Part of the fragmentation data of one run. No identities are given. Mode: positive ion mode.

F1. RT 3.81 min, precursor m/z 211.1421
strong (>30%): 211.143
medium (5-30%): 80.945 84.963 86.094 89.059 121.928 129.932 139.132 152.946 154.078 186.931 186.963 194.990 205.995

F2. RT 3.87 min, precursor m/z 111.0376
strong (>30%): 87.004 88.022 96.008 97.027
medium (5-30%): 77.998 99.010 100.041 105.013 109.034
weak (<5%): 106.095

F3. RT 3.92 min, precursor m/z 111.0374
strong (>30%): 87.003 88.022 96.007 97.027
medium (5-30%): 77.996 87.040 88.005 90.006 98.017 98.995 100.029 107.022 111.038
weak (<5%): 79.015

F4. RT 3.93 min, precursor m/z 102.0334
strong (>30%): 88.022 97.026
medium (5-30%): 79.016 84.958

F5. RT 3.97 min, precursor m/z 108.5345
strong (>30%): 87.004 96.008
medium (5-30%): 95.009 98.010 99.014 105.007

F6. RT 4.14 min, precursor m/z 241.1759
strong (>30%): 241.176
medium (5-30%): 80.948 115.006 143.033 153.124 162.007 177.004 179.046 194.090 194.906 220.014 223.099 235.871

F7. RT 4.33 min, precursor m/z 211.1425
strong (>30%): 211.142
medium (5-30%): 83.057 84.958 86.093 93.069 125.985 138.135 149.920 155.969 156.049 162.006 178.064 186.967 204.970

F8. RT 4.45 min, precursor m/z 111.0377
strong (>30%): 79.015 87.003 88.021 96.008 97.027
medium (5-30%): 78.001 82.063 88.005 98.017 99.011 99.947 100.027 105.010 106.031

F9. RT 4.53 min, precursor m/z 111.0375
strong (>30%): 87.003 97.031
medium (5-30%): 77.998 79.015 88.026

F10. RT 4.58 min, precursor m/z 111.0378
strong (>30%): 79.017 87.004 88.022 96.009 97.027
medium (5-30%): 92.004 99.010 105.012 106.013 111.038

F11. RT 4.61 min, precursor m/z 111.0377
strong (>30%): 79.016 87.003 88.022 96.010 97.026
medium (5-30%): 87.028 94.042 95.023 99.012 99.949 105.014 106.013 109.014

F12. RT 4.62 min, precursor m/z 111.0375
strong (>30%): 79.018 87.004 88.023 96.007 97.027
medium (5-30%): 78.888 89.050 99.012 100.008 111.039

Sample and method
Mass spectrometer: maXis
Run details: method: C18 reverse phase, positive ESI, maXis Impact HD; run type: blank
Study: HMP cultures full set
